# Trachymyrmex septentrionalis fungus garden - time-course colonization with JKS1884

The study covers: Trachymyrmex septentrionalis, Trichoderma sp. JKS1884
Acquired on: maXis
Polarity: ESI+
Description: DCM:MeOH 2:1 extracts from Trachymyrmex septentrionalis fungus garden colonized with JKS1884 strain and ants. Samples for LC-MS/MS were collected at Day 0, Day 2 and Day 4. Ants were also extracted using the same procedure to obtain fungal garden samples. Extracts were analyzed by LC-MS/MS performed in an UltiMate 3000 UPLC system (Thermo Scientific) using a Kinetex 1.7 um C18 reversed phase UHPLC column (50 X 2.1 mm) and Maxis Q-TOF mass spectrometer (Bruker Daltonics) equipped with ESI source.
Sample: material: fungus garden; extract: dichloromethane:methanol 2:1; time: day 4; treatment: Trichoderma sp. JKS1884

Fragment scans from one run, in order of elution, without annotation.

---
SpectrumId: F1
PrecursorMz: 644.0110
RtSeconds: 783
peak_mz: [173.132, 264.926, 290.888, 354.954, 388.984, 395.964, 513.075, 517.994, 562.014, 602.023, 603.029, 622.040, 623.023, 638.926, 639.967, 644.011]
h: [67, 64, 54, 57, 61, 56, 54, 123, 98, 784, 243, 63, 75, 59, 105, 1000]

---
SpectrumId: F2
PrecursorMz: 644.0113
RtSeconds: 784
peak_mz: [168.968, 201.027, 209.982, 229.966, 282.067, 329.957, 346.908, 391.015, 393.980, 435.983, 453.989, 455.998, 459.121, 514.791, 517.997, 521.007, 540.000, 541.966, 562.035, 581.997, 602.027, 603.026, 637.987, 639.963, 644.010]
h: [36, 46, 38, 40, 46, 42, 53, 40, 39, 58, 36, 61, 35, 38, 55, 38, 37, 40, 42, 62, 372, 47, 39, 73, 1000]

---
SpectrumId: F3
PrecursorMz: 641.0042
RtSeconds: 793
peak_mz: [310.002, 324.965, 455.146, 493.949, 540.032, 581.002, 582.016, 602.027, 603.034, 622.966, 641.008]
h: [70, 64, 61, 77, 82, 65, 121, 1000, 205, 62, 266]

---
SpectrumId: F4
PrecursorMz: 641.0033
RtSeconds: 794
peak_mz: [229.915, 290.962, 329.030, 455.989, 460.008, 518.011, 540.013, 540.995, 582.016, 602.021, 603.012, 604.024, 637.960, 641.013]
h: [51, 63, 40, 52, 41, 47, 75, 46, 65, 1000, 81, 46, 65, 130]

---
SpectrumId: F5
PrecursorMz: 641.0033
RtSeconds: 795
peak_mz: [190.977, 225.973, 298.985, 499.768, 518.009, 539.991, 542.007, 582.010, 582.218, 601.966, 602.027, 602.995, 617.959, 619.962, 624.914, 637.978, 641.005]
h: [50, 49, 61, 42, 85, 54, 65, 57, 55, 96, 1000, 106, 53, 49, 74, 55, 133]

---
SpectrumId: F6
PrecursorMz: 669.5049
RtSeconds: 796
peak_mz: [413.966, 540.009, 541.012, 558.012, 602.017, 603.029, 621.693, 621.934, 622.028, 623.027, 649.500, 655.943, 657.991]
h: [32, 51, 65, 37, 222, 37, 34, 42, 1000, 228, 57, 31, 31]

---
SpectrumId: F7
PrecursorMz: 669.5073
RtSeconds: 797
peak_mz: [164.066, 478.007, 540.004, 601.958, 602.016, 621.928, 622.026, 623.028, 624.047, 630.478, 640.983]
h: [34, 44, 43, 31, 137, 31, 1000, 245, 76, 30, 48]

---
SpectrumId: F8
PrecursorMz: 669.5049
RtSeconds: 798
peak_mz: [162.118, 356.951, 395.962, 477.983, 538.037, 540.008, 558.007, 560.014, 582.021, 583.021, 602.019, 622.028, 623.035, 641.028]
h: [40, 31, 39, 38, 31, 61, 31, 30, 34, 33, 102, 1000, 185, 30]

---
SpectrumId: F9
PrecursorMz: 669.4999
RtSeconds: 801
peak_mz: [222.964, 270.986, 292.878, 476.001, 477.978, 539.998, 541.998, 568.153, 602.025, 603.017, 609.988, 621.962, 622.030, 623.040, 624.019, 624.063]
h: [33, 36, 34, 60, 45, 46, 39, 33, 205, 42, 33, 43, 1000, 223, 42, 34]

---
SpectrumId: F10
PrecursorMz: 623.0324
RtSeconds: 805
peak_mz: [125.995, 269.936, 287.947, 289.943, 290.927, 291.939, 311.946, 329.958, 331.953, 333.950, 351.960, 352.946, 353.954, 373.962, 393.970, 395.965, 413.975, 415.972, 455.987, 457.983, 475.993, 477.988, 478.989, 540.005, 541.008, 558.015, 559.018, 623.031]
h: [36, 39, 41, 80, 42, 43, 40, 40, 129, 38, 97, 36, 44, 43, 222, 41, 156, 153, 212, 65, 220, 382, 41, 1000, 130, 362, 42, 929]

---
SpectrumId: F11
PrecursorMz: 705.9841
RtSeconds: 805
peak_mz: [211.161, 233.115, 345.022, 393.956, 427.044, 489.949, 518.000, 583.025, 602.019, 622.007, 643.942, 644.012, 645.013, 645.998, 657.978, 685.987, 705.985]
h: [62, 47, 50, 54, 47, 62, 59, 57, 344, 117, 114, 1000, 228, 60, 55, 82, 365]

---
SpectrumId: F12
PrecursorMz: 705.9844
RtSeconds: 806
peak_mz: [294.948, 393.969, 518.004, 582.014, 602.023, 622.022, 623.027, 644.010, 645.008, 645.045, 659.977, 685.983, 705.985]
h: [44, 47, 57, 114, 476, 151, 47, 1000, 81, 92, 47, 53, 580]

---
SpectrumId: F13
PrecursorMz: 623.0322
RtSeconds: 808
peak_mz: [125.995, 269.939, 287.947, 289.942, 290.928, 291.938, 331.954, 333.949, 351.959, 352.944, 353.955, 373.963, 393.970, 395.966, 413.975, 415.972, 455.987, 457.983, 475.993, 477.988, 478.987, 540.005, 541.007, 558.016, 559.019, 623.032]
h: [37, 39, 38, 72, 43, 45, 115, 40, 81, 39, 46, 42, 235, 37, 157, 133, 194, 59, 241, 391, 42, 1000, 116, 331, 42, 963]

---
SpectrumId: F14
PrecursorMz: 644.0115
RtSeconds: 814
peak_mz: [250.975, 351.004, 355.948, 368.988, 373.971, 377.943, 382.938, 384.871, 432.866, 455.992, 518.005, 520.006, 540.017, 582.017, 602.027, 603.034, 644.014]
h: [49, 53, 51, 67, 44, 46, 50, 43, 52, 54, 80, 63, 110, 142, 435, 105, 1000]

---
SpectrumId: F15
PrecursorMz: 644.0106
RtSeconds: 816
peak_mz: [138.997, 147.013, 168.005, 206.973, 269.947, 307.959, 326.970, 329.926, 355.914, 395.972, 455.986, 457.973, 464.791, 469.212, 482.015, 487.041, 538.009, 540.002, 558.890, 576.875, 582.010, 602.019, 603.022, 604.036, 619.964, 637.989, 639.960, 641.063, 641.506, 644.010]
h: [59, 63, 52, 52, 55, 57, 73, 66, 63, 61, 88, 53, 61, 51, 55, 59, 57, 113, 59, 52, 60, 684, 65, 90, 77, 85, 102, 72, 70, 1000]

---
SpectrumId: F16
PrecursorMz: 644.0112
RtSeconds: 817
peak_mz: [125.995, 245.992, 275.055, 290.989, 311.953, 363.236, 390.194, 456.993, 518.004, 521.998, 539.035, 539.993, 547.697, 552.709, 582.014, 602.026, 603.026, 604.012, 604.065, 618.967, 619.980, 644.014]
h: [55, 39, 38, 54, 43, 43, 46, 47, 62, 41, 44, 53, 38, 39, 47, 706, 60, 44, 45, 43, 62, 1000]

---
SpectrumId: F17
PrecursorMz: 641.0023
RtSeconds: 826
peak_mz: [217.071, 234.110, 235.172, 268.934, 285.165, 301.876, 345.793, 372.938, 511.806, 537.095, 540.009, 542.004, 582.003, 602.021, 621.487, 641.000]
h: [64, 69, 56, 73, 67, 80, 67, 71, 60, 62, 70, 74, 89, 1000, 69, 215]

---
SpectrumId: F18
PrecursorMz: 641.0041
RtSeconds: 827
peak_mz: [228.963, 455.983, 458.191, 510.893, 517.960, 537.999, 539.997, 581.967, 582.015, 602.020, 603.029, 622.026, 631.498, 641.010]
h: [45, 64, 56, 47, 48, 87, 114, 77, 155, 1000, 194, 45, 45, 201]

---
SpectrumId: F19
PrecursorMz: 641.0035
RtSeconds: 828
peak_mz: [96.922, 226.114, 245.940, 248.974, 353.942, 382.841, 390.771, 433.869, 455.772, 455.990, 478.000, 518.008, 519.018, 519.970, 540.009, 582.005, 602.024, 603.036, 604.023, 620.974, 622.022, 635.974]
h: [48, 41, 40, 75, 39, 52, 43, 39, 52, 51, 49, 78, 48, 43, 62, 63, 1000, 289, 52, 58, 42, 43]

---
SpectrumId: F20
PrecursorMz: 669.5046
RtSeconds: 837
peak_mz: [367.973, 477.977, 542.014, 581.936, 602.022, 611.997, 621.952, 622.027, 623.026, 638.998, 641.001, 648.984, 649.996]
h: [33, 37, 56, 41, 159, 33, 38, 1000, 171, 33, 53, 33, 35]

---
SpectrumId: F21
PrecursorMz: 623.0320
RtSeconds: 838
peak_mz: [125.996, 269.937, 287.947, 289.943, 290.929, 291.939, 311.947, 329.957, 331.953, 333.948, 351.959, 352.943, 353.954, 373.964, 393.970, 395.966, 413.977, 415.972, 455.986, 457.984, 475.993, 477.989, 478.987, 540.005, 541.007, 558.016, 559.017, 623.032]
h: [33, 43, 40, 71, 40, 43, 37, 38, 118, 40, 93, 34, 51, 42, 236, 46, 144, 151, 198, 66, 238, 390, 52, 1000, 104, 327, 38, 901]

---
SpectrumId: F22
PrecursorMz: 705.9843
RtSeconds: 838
peak_mz: [131.007, 167.017, 185.990, 338.895, 381.861, 487.717, 508.776, 520.004, 524.862, 564.888, 583.029, 602.021, 604.025, 622.027, 644.014, 645.021, 685.973, 705.976]
h: [51, 66, 50, 57, 50, 67, 58, 92, 59, 54, 62, 237, 52, 74, 1000, 202, 129, 471]

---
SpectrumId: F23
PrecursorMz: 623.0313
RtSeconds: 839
peak_mz: [125.995, 269.937, 287.948, 289.943, 290.928, 291.939, 329.957, 331.954, 333.949, 351.959, 353.953, 373.963, 393.970, 395.965, 413.977, 415.973, 455.987, 457.982, 475.993, 477.989, 478.984, 540.006, 541.010, 558.017, 559.020, 623.033]
h: [42, 37, 40, 67, 44, 35, 42, 112, 38, 78, 52, 46, 222, 39, 143, 156, 193, 63, 221, 360, 40, 1000, 107, 324, 43, 930]

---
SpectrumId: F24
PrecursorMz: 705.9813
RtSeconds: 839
peak_mz: [243.956, 276.013, 299.847, 394.955, 459.006, 461.832, 522.995, 533.949, 538.012, 562.009, 582.026, 602.024, 603.027, 604.033, 617.961, 619.971, 621.998, 623.041, 644.012, 645.014, 685.976, 705.981]
h: [53, 46, 49, 51, 43, 50, 59, 50, 51, 87, 47, 418, 43, 51, 67, 65, 43, 78, 1000, 96, 97, 452]

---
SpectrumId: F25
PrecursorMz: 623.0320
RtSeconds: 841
peak_mz: [125.995, 269.937, 274.933, 287.949, 289.945, 291.938, 311.948, 331.954, 333.948, 351.960, 353.955, 373.964, 393.971, 395.966, 413.976, 415.973, 455.987, 457.982, 475.994, 477.990, 478.987, 540.006, 541.011, 558.018, 559.021, 623.033]
h: [38, 45, 36, 38, 74, 34, 34, 122, 38, 84, 50, 41, 233, 45, 160, 130, 217, 54, 236, 374, 48, 1000, 109, 327, 40, 860]

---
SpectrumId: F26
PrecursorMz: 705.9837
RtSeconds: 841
peak_mz: [102.978, 245.060, 567.787, 582.026, 591.844, 602.031, 603.021, 622.053, 644.014, 644.999, 685.959, 705.984]
h: [76, 55, 59, 191, 54, 467, 74, 93, 1000, 100, 107, 523]
